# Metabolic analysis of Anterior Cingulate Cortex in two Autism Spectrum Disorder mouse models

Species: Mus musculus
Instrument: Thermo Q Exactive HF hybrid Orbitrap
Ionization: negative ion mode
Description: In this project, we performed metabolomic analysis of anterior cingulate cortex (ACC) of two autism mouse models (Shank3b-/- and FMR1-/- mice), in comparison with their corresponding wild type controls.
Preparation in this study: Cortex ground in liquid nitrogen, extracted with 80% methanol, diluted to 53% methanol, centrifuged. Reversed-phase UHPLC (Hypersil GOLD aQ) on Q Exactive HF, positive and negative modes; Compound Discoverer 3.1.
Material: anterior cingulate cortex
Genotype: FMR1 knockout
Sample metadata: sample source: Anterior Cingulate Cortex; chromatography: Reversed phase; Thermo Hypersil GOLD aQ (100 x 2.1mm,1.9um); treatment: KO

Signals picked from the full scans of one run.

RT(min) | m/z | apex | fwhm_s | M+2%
2.97 | 237.973 | 2.1e5 | 375 | -
2.98 | 266.991 | 1.5e5 | 4 | -
2.98 | 234.908 | 1.2e5 | 4 | -
2.98 | 121.030 | 7.3e5 | 45 | -
2.98 | 116.952 | 2.3e5 | 2 | -
3.00 | 234.915 | 1.2e5 | 5 | -
3.02 | 236.036 | 1.8e5 | 6 | -
3.03 | 235.912 | 1.9e5 | 5 | -
3.07 | 266.995 | 3.0e5 | 5 | -
3.07 | 235.908 | 2.6e5 | 5 | -
3.07 | 116.906 | 2.6e5 | 4 | -
3.07 | 267.157 | 2.1e5 | 7 | -
3.07 | 234.911 | 1.7e5 | 5 | -
3.07 | 116.924 | 1.2e5 | 2 | -
3.08 | 116.951 | 2.4e5 | 1 | -
3.09 | 235.988 | 1.8e5 | 11 | -
3.09 | 235.041 | 1.6e5 | 2 | -
3.10 | 266.999 | 2.6e5 | 2 | -
3.10 | 235.911 | 2.3e5 | 2 | -
3.10 | 116.907 | 2.1e5 | 2 | -
3.10 | 234.914 | 1.5e5 | 2 | -
3.10 | 235.044 | 1.4e5 | 2 | -
3.10 | 116.953 | 2.2e5 | 2 | -
3.12 | 235.906 | 2.2e5 | 6 | -
3.12 | 116.931 | 2.1e5 | 4 | -
3.12 | 234.908 | 1.4e5 | 6 | -
3.14 | 267.158 | 1.8e5 | 2 | -
3.15 | 235.038 | 1.3e5 | 4 | -
3.16 | 267.151 | 3.3e5 | 4 | -
3.16 | 116.951 | 2.4e5 | 5 | -
3.17 | 267.061 | 1.8e5 | 3 | -
3.17 | 499.954 | 1.2e5 | 23 | -
3.20 | 235.908 | 2.5e5 | 4 | -
3.20 | 235.988 | 1.7e5 | 5 | -
3.20 | 234.910 | 1.6e5 | 4 | -
3.22 | 349.077 | 4.1e5 | 23 | -
3.22 | 268.071 | 3.0e5 | 18 | -
3.22 | 236.039 | 2.6e5 | 10 | -
3.22 | 235.041 | 1.7e5 | 9 | -
3.22 | 385.010 | 1.6e5 | 16 | -
3.22 | 330.070 | 1.2e5 | 13 | -
3.23 | 444.034 | 1.2e6 | 23 | -
3.23 | 384.013 | 6.3e5 | 22 | -
3.23 | 445.032 | 5.3e5 | 22 | 14
3.23 | 383.015 | 2.8e5 | 22 | -
3.23 | 234.915 | 1.3e5 | 6 | -
3.23 | 501.950 | 1.1e5 | 22 | -
3.24 | 443.037 | 1.2e6 | 23 | -
3.24 | 116.931 | 2.1e5 | 6 | -
3.24 | 592.074 | 1.3e5 | 13 | -
3.25 | 535.155 | 4.7e5 | 13 | 6
3.25 | 366.999 | 3.1e5 | 15 | 8
3.25 | 392.996 | 1.5e5 | 19 | -
3.25 | 411.007 | 1.5e5 | 13 | -
3.25 | 116.924 | 1.0e5 | 2 | -
3.25 | 135.032 | 4.1e5 | 23 | -
3.25 | 429.021 | 1.3e5 | 23 | -
3.25 | 192.912 | 1.2e5 | 30 | -
3.25 | 159.894 | 4.2e5 | 253 | -
3.25 | 196.903 | 1.2e5 | 32 | -
3.26 | 195.906 | 3.6e5 | 38 | -
3.26 | 116.952 | 2.6e5 | 4 | -
3.26 | 430.018 | 1.6e5 | 22 | -
3.27 | 500.952 | 1.2e5 | 22 | -
3.27 | 267.096 | 1.2e5 | 21 | -
3.28 | 116.905 | 2.3e5 | 1 | -
3.29 | 279.234 | 7.0e5 | 691 | -
3.29 | 116.921 | 3.6e5 | 30 | -
3.29 | 267.150 | 2.9e5 | 3 | -
3.29 | 236.037 | 2.2e5 | 5 | -
3.29 | 235.038 | 1.4e5 | 5 | -
3.29 | 267.061 | 1.4e5 | 6 | -
3.29 | 116.953 | 2.0e5 | 3 | -
3.29 | 235.045 | 1.2e5 | 1 | -
3.30 | 116.907 | 2.5e5 | 1 | -
3.30 | 267.159 | 1.5e5 | 2 | -
3.30 | 240.871 | 1.3e5 | 93 | -
3.30 | 116.935 | 1.2e5 | 2 | -
3.31 | 267.001 | 1.4e5 | 2 | -
3.31 | 267.154 | 2.9e5 | 4 | -
3.31 | 236.040 | 2.5e5 | 4 | -
3.31 | 116.951 | 2.5e5 | 4 | -
3.34 | 235.909 | 2.6e5 | 11 | -
3.34 | 234.911 | 1.6e5 | 9 | -
3.35 | 235.042 | 1.6e5 | 3 | -
3.35 | 235.905 | 1.3e5 | 4 | -
3.40 | 236.043 | 1.9e5 | 3 | -
3.40 | 267.157 | 1.1e5 | 4 | -
3.40 | 116.934 | 1.3e5 | 15 | -
3.41 | 116.907 | 2.2e5 | 4 | -
3.44 | 235.041 | 1.6e5 | 6 | -
3.44 | 236.039 | 2.5e5 | 5 | -
3.44 | 116.952 | 2.2e5 | 6 | -
3.44 | 234.915 | 1.1e5 | 1 | -
3.46 | 399.024 | 1.5e5 | 21 | -
3.47 | 398.026 | 1.1e5 | 18 | -
3.48 | 234.911 | 1.6e5 | 5 | -
3.50 | 121.030 | 7.1e5 | 1 | -
3.50 | 236.043 | 1.7e5 | 4 | -
3.50 | 235.045 | 1.1e5 | 4 | -
3.51 | 134.048 | 4.0e5 | 21 | -
3.51 | 235.908 | 2.5e5 | 5 | -
3.52 | 121.030 | 7.0e5 | 13 | -
3.54 | 116.952 | 2.1e5 | 8 | -
3.54 | 236.039 | 2.5e5 | 2 | -
3.54 | 235.041 | 1.5e5 | 2 | -
3.54 | 365.136 | 2.7e5 | 13 | -
3.56 | 235.909 | 2.4e5 | 2 | -
3.56 | 234.911 | 1.5e5 | 2 | -
3.57 | 116.922 | 2.2e5 | 12 | -
3.57 | 236.036 | 1.7e5 | 3 | -
3.57 | 235.038 | 1.1e5 | 2 | -
3.59 | 235.912 | 1.8e5 | 4 | -
3.60 | 116.907 | 1.8e5 | 4 | -
3.60 | 234.914 | 1.3e5 | 4 | -
3.60 | 259.130 | 1.6e5 | 8 | -
3.62 | 235.906 | 2.2e5 | 1 | -
3.62 | 234.908 | 1.3e5 | 2 | -
3.64 | 234.912 | 1.5e5 | 1 | -
3.68 | 235.906 | 2.2e5 | 4 | -
3.68 | 234.909 | 1.3e5 | 4 | -
3.68 | 116.906 | 2.0e5 | 2 | -
3.69 | 235.909 | 2.5e5 | 5 | -
3.69 | 234.912 | 1.6e5 | 7 | -
3.72 | 236.043 | 1.9e5 | 5 | -
3.72 | 255.228 | 1.6e5 | 4 | -
3.72 | 116.906 | 1.9e5 | 4 | -
3.73 | 236.036 | 1.6e5 | 4 | -
3.76 | 116.931 | 1.5e5 | 2 | -
3.77 | 235.912 | 2.1e5 | 4 | -
3.77 | 235.044 | 1.3e5 | 9 | -
3.78 | 236.040 | 2.5e5 | 4 | -
3.79 | 235.041 | 1.5e5 | 4 | -
3.80 | 235.905 | 1.5e5 | 2 | -
3.81 | 116.952 | 2.0e5 | 8 | -
3.83 | 236.036 | 1.5e5 | 2 | -
3.86 | 236.040 | 2.5e5 | 2 | -
3.88 | 235.909 | 2.4e5 | 1 | -
3.88 | 116.906 | 1.8e5 | 3 | -
3.88 | 234.911 | 1.6e5 | 1 | -
3.88 | 236.043 | 1.4e5 | 2 | -
3.89 | 236.036 | 1.7e5 | 7 | -
3.91 | 235.912 | 1.8e5 | 2 | -
3.91 | 234.915 | 1.1e5 | 2 | -
3.93 | 235.045 | 1.2e5 | 2 | -
3.94 | 236.043 | 1.8e5 | 2 | -
3.98 | 187.098 | 4.9e5 | 8 | -
4.00 | 116.906 | 2.2e5 | 1 | -
4.01 | 116.934 | 1.1e5 | 6 | -
4.01 | 121.030 | 9.0e5 | 18 | -
4.02 | 116.922 | 2.6e5 | 18 | -
4.02 | 116.951 | 2.2e5 | 2 | -
4.03 | 236.040 | 2.5e5 | 5 | -
4.03 | 235.040 | 1.5e5 | 5 | -
4.03 | 116.931 | 1.7e5 | 3 | -
4.05 | 116.906 | 2.2e5 | 5 | -
4.06 | 235.044 | 1.5e5 | 10 | -
4.07 | 121.030 | 1.0e6 | 12 | -
4.08 | 162.894 | 6.1e5 | 257 | -
4.08 | 158.894 | 2.4e5 | 246 | -
4.08 | 164.896 | 2.6e5 | 246 | -
4.08 | 116.952 | 2.1e5 | 4 | -
4.11 | 235.913 | 1.6e5 | 5 | -
4.13 | 235.906 | 2.1e5 | 4 | -
4.13 | 234.908 | 1.3e5 | 6 | -
4.17 | 116.952 | 2.1e5 | 5 | -
4.20 | 156.895 | 3.6e5 | 252 | -
4.20 | 116.905 | 2.2e5 | 3 | -
4.21 | 160.893 | 4.3e5 | 255 | -
4.21 | 236.039 | 2.5e5 | 15 | -
4.21 | 235.041 | 1.5e5 | 15 | -
4.23 | 116.907 | 2.0e5 | 5 | -
4.24 | 116.952 | 2.1e5 | 5 | -
4.24 | 121.030 | 7.5e5 | 18 | -
4.25 | 234.914 | 1.4e5 | 6 | -
4.26 | 235.911 | 2.1e5 | 5 | -
4.27 | 116.906 | 2.0e5 | 4 | -
4.29 | 236.037 | 2.0e5 | 4 | -
4.29 | 235.038 | 1.2e5 | 4 | -
4.29 | 116.951 | 2.0e5 | 5 | -
4.33 | 255.228 | 1.5e5 | 3 | -
4.34 | 116.933 | 1.9e5 | 11 | -
4.35 | 116.907 | 2.0e5 | 7 | -
4.35 | 285.888 | 1.8e5 | 268 | -
4.36 | 235.908 | 2.4e5 | 12 | -
4.36 | 236.042 | 2.0e5 | 7 | -
4.37 | 229.930 | 2.1e5 | 244 | -
4.37 | 235.044 | 1.2e5 | 8 | -
4.42 | 235.906 | 1.8e5 | 2 | -
4.42 | 234.908 | 1.1e5 | 7 | -
4.43 | 116.933 | 1.3e5 | 23 | -
4.47 | 116.952 | 2.0e5 | 6 | -
4.48 | 116.906 | 2.0e5 | 2 | -
4.48 | 235.910 | 2.5e5 | 5 | -
4.49 | 232.870 | 3.1e5 | 286 | -
4.50 | 235.913 | 1.5e5 | 2 | -
4.51 | 233.868 | 6.4e5 | 282 | -
4.51 | 161.894 | 2.5e5 | 252 | -
4.52 | 236.036 | 2.0e5 | 3 | -
4.52 | 235.038 | 1.3e5 | 3 | -
4.52 | 116.906 | 2.0e5 | 1 | -
4.52 | 234.912 | 1.5e5 | 5 | -
4.55 | 121.030 | 7.2e5 | 3 | -
4.55 | 116.952 | 2.2e5 | 6 | -
4.56 | 235.905 | 1.8e5 | 5 | -
4.56 | 234.908 | 1.1e5 | 5 | -
4.57 | 255.228 | 1.6e5 | 3 | -
4.57 | 410.828 | 1.2e5 | 175 | -
4.58 | 236.043 | 1.6e5 | 2 | -
4.59 | 236.040 | 2.5e5 | 16 | -
4.60 | 116.907 | 2.1e5 | 7 | -
4.60 | 235.042 | 1.6e5 | 10 | -
4.62 | 121.030 | 7.2e5 | 26 | -
4.63 | 236.036 | 2.1e5 | 1 | -
4.63 | 116.951 | 1.9e5 | 5 | -
4.63 | 234.866 | 1.3e5 | 240 | -
4.64 | 116.934 | 1.3e5 | 15 | -
4.65 | 116.924 | 1.0e5 | 3 | -
4.66 | 235.044 | 1.4e5 | 3 | -
4.67 | 116.905 | 2.3e5 | 3 | -
4.68 | 118.927 | 4.4e5 | 82 | -
4.69 | 190.055 | 1.1e5 | 12 | -
4.70 | 116.932 | 2.4e5 | 2 | -
4.71 | 236.038 | 2.3e5 | 2 | -
4.71 | 116.951 | 2.2e5 | 3 | -
4.71 | 235.039 | 1.4e5 | 2 | -
4.72 | 327.016 | 1.3e5 | 13 | -
4.73 | 165.075 | 8.7e5 | 13 | -
4.73 | 118.925 | 7.0e5 | 82 | -
4.73 | 116.907 | 2.4e5 | 1 | -
4.73 | 116.952 | 2.4e5 | 2 | -
4.73 | 236.041 | 2.4e5 | 2 | -
4.73 | 214.860 | 2.2e5 | 69 | -
4.73 | 235.043 | 1.5e5 | 1 | -
4.74 | 240.909 | 2.3e5 | 131 | -
4.74 | 218.853 | 1.2e5 | 64 | -
4.74 | 341.032 | 9.6e5 | 13 | -
4.74 | 340.034 | 4.8e5 | 13 | -
4.74 | 280.013 | 1.7e5 | 11 | -
4.74 | 342.030 | 1.5e5 | 12 | -
4.75 | 116.906 | 2.3e5 | 2 | -
4.75 | 162.931 | 5.2e5 | 156 | -
4.75 | 147.046 | 3.5e5 | 12 | -
4.75 | 246.075 | 1.5e5 | 12 | -
4.75 | 281.011 | 1.3e5 | 13 | -
4.76 | 235.912 | 1.7e5 | 1 | -
4.77 | 116.925 | 1.2e5 | 4 | -
4.77 | 236.037 | 2.1e5 | 2 | -
4.77 | 235.039 | 1.3e5 | 2 | -
4.77 | 116.951 | 2.4e5 | 2 | -
4.80 | 116.924 | 1.2e5 | 19 | -
4.82 | 116.951 | 2.3e5 | 2 | -
4.82 | 236.041 | 2.5e5 | 17 | -
4.82 | 235.041 | 1.6e5 | 4 | -
4.84 | 236.044 | 1.3e5 | 2 | -
4.88 | 235.044 | 1.3e5 | 4 | -
4.91 | 116.907 | 2.1e5 | 5 | -
4.94 | 236.044 | 1.0e5 | 3 | -
4.98 | 236.037 | 2.4e5 | 2 | -
4.98 | 116.951 | 1.9e5 | 4 | -
4.98 | 235.905 | 1.9e5 | 4 | -
4.98 | 235.038 | 1.5e5 | 3 | -
4.98 | 116.905 | 2.0e5 | 2 | -
4.99 | 409.830 | 1.4e5 | 177 | -
5.00 | 122.025 | 4.1e5 | 484 | -
5.01 | 235.038 | 1.1e5 | 1 | -
5.02 | 116.905 | 2.0e5 | 2 | -
5.03 | 236.037 | 2.4e5 | 2 | -
5.03 | 116.951 | 1.9e5 | 2 | -
5.03 | 234.908 | 1.2e5 | 7 | -
5.03 | 235.042 | 1.6e5 | 5 | -
5.03 | 235.913 | 1.5e5 | 3 | -
5.05 | 116.952 | 2.0e5 | 3 | -
5.07 | 236.037 | 2.1e5 | 2 | -
5.07 | 116.951 | 1.7e5 | 2 | -
5.07 | 235.039 | 1.3e5 | 2 | -
5.08 | 293.115 | 1.4e5 | 8 | -
5.09 | 236.041 | 2.6e5 | 2 | -
5.09 | 116.952 | 2.1e5 | 3 | -
5.09 | 235.043 | 1.5e5 | 2 | -
5.09 | 235.904 | 1.4e5 | 2 | -
5.09 | 235.912 | 2.2e5 | 3 | -
5.09 | 234.914 | 1.2e5 | 1 | -
5.13 | 116.906 | 2.1e5 | 1 | -
5.13 | 234.911 | 1.7e5 | 11 | -
5.15 | 116.952 | 2.1e5 | 5 | -
5.15 | 283.069 | 2.6e5 | 12 | -
5.17 | 116.933 | 1.8e5 | 11 | -
5.20 | 255.228 | 1.4e5 | 3 | -
5.21 | 235.909 | 2.6e5 | 11 | -
5.21 | 383.115 | 5.4e5 | 14 | -
5.22 | 116.923 | 3.4e5 | 2 | -
5.22 | 235.912 | 2.1e5 | 4 | -
5.22 | 116.907 | 2.1e5 | 7 | -
5.22 | 234.915 | 1.3e5 | 4 | -
5.24 | 235.905 | 2.0e5 | 1 | -
5.24 | 382.551 | 2.0e5 | 15 | -
5.24 | 234.908 | 1.2e5 | 1 | -
5.25 | 116.907 | 2.0e5 | 1 | -
5.25 | 237.978 | 1.9e5 | 119 | -
5.25 | 188.987 | 1.5e5 | 7 | -
5.25 | 236.035 | 1.2e5 | 2 | -
5.26 | 116.951 | 2.0e5 | 3 | -
5.28 | 236.039 | 2.7e5 | 15 | -
5.28 | 236.042 | 2.1e5 | 2 | -
5.28 | 235.044 | 1.3e5 | 2 | -
5.29 | 235.985 | 2.1e5 | 46 | -
5.30 | 235.038 | 1.3e5 | 3 | -
5.31 | 116.951 | 2.0e5 | 3 | -
5.34 | 116.952 | 2.0e5 | 1 | -
5.34 | 235.040 | 1.7e5 | 5 | -
5.34 | 283.258 | 1.4e5 | 1 | -
5.36 | 116.906 | 1.9e5 | 4 | -
5.38 | 235.963 | 1.1e5 | 3 | -
5.38 | 121.030 | 7.3e5 | 21 | -
5.39 | 236.042 | 2.5e5 | 2 | -
5.39 | 116.953 | 1.9e5 | 1 | -
5.40 | 116.951 | 1.7e5 | 1 | -
5.41 | 236.043 | 2.0e5 | 2 | -
5.41 | 235.044 | 1.3e5 | 2 | -
5.43 | 235.909 | 2.8e5 | 8 | -
5.43 | 116.906 | 2.1e5 | 3 | -
5.44 | 207.953 | 1.2e5 | 269 | -
5.44 | 236.036 | 2.3e5 | 2 | -
5.44 | 116.951 | 1.8e5 | 2 | -
5.44 | 116.933 | 1.6e5 | 30 | -
5.44 | 235.038 | 1.4e5 | 2 | -
5.45 | 1001.323 | 1.2e5 | 4 | -
5.45 | 971.312 | 2.5e5 | 4 | -
5.47 | 234.914 | 1.4e5 | 1 | -
5.50 | 235.912 | 2.0e5 | 3 | -
5.50 | 116.907 | 2.1e5 | 3 | -
5.52 | 116.922 | 4.5e5 | 1 | -
5.52 | 236.036 | 2.2e5 | 2 | -
5.54 | 116.951 | 1.8e5 | 5 | -
5.55 | 235.906 | 2.2e5 | 4 | -
5.55 | 235.038 | 1.4e5 | 4 | -
5.56 | 236.036 | 1.7e5 | 1 | -
5.57 | 235.910 | 2.7e5 | 2 | -
5.57 | 116.907 | 2.0e5 | 3 | -
5.57 | 234.912 | 1.7e5 | 2 | -
5.57 | 971.312 | 1.4e5 | 3 | -
5.59 | 116.952 | 2.0e5 | 3 | -
5.59 | 235.042 | 1.6e5 | 4 | -
5.60 | 234.908 | 1.3e5 | 2 | -
5.60 | 115.040 | 4.1e5 | 302 | -
5.61 | 241.084 | 1.1e5 | 5 | -
5.62 | 116.953 | 1.6e5 | 2 | -
5.63 | 357.090 | 1.8e5 | 6 | -
5.63 | 487.190 | 1.1e5 | 6 | -
5.64 | 116.905 | 1.7e5 | 3 | -
5.67 | 235.912 | 2.2e5 | 1 | -
5.67 | 257.240 | 1.0e5 | 614 | -
5.68 | 235.908 | 2.7e5 | 5 | -
5.68 | 236.043 | 1.9e5 | 1 | -
5.68 | 235.045 | 1.1e5 | 2 | -
5.68 | 116.935 | 1.1e5 | 1 | -
5.69 | 116.934 | 1.1e5 | 11 | -
5.70 | 236.037 | 2.2e5 | 1 | -
5.70 | 235.038 | 1.3e5 | 1 | -
5.70 | 162.934 | 1.2e5 | 21 | -
5.72 | 495.103 | 3.1e5 | 4 | -
5.73 | 992.318 | 1.1e5 | 4 | -
5.74 | 236.039 | 2.7e5 | 7 | -
5.74 | 115.040 | 4.4e5 | 296 | -
5.74 | 116.951 | 2.1e5 | 4 | -
5.75 | 805.148 | 1.1e5 | 4 | -
5.77 | 402.070 | 3.3e5 | 5 | -
5.77 | 235.905 | 2.1e5 | 3 | -
5.77 | 234.908 | 1.3e5 | 3 | -
5.80 | 235.988 | 2.2e5 | 228 | -
5.80 | 234.990 | 1.4e5 | 233 | -
5.81 | 235.912 | 2.1e5 | 2 | -
5.81 | 116.907 | 1.6e5 | 3 | -
5.81 | 234.914 | 1.3e5 | 2 | -
5.82 | 132.049 | 1.1e5 | 5 | -
5.83 | 236.037 | 2.2e5 | 2 | -
5.83 | 235.038 | 1.3e5 | 3 | -
5.84 | 390.135 | 2.2e5 | 5 | -
5.84 | 116.907 | 1.6e5 | 1 | -
5.86 | 116.906 | 1.9e5 | 2 | -
5.86 | 220.066 | 1.6e5 | 5 | -
5.87 | 116.933 | 1.9e5 | 7 | -
5.88 | 235.909 | 2.7e5 | 10 | -
5.88 | 234.912 | 1.7e5 | 9 | -
5.88 | 332.126 | 1.6e5 | 5 | -
5.89 | 116.906 | 2.0e5 | 1 | -
5.90 | 236.042 | 2.5e5 | 7 | -
5.91 | 116.907 | 2.0e5 | 9 | -
5.91 | 236.035 | 1.4e5 | 1 | -
5.93 | 116.951 | 1.8e5 | 3 | -
5.93 | 234.909 | 1.5e5 | 2 | -
5.95 | 121.030 | 7.7e5 | 15 | -
5.95 | 269.213 | 1.1e5 | 490 | -
5.96 | 236.039 | 2.6e5 | 4 | -
5.96 | 235.912 | 2.0e5 | 2 | -
5.98 | 328.046 | 1.9e5 | 4 | -
5.98 | 116.905 | 1.7e5 | 1 | -
5.99 | 235.911 | 2.2e5 | 3 | -
6.00 | 234.914 | 1.3e5 | 4 | -
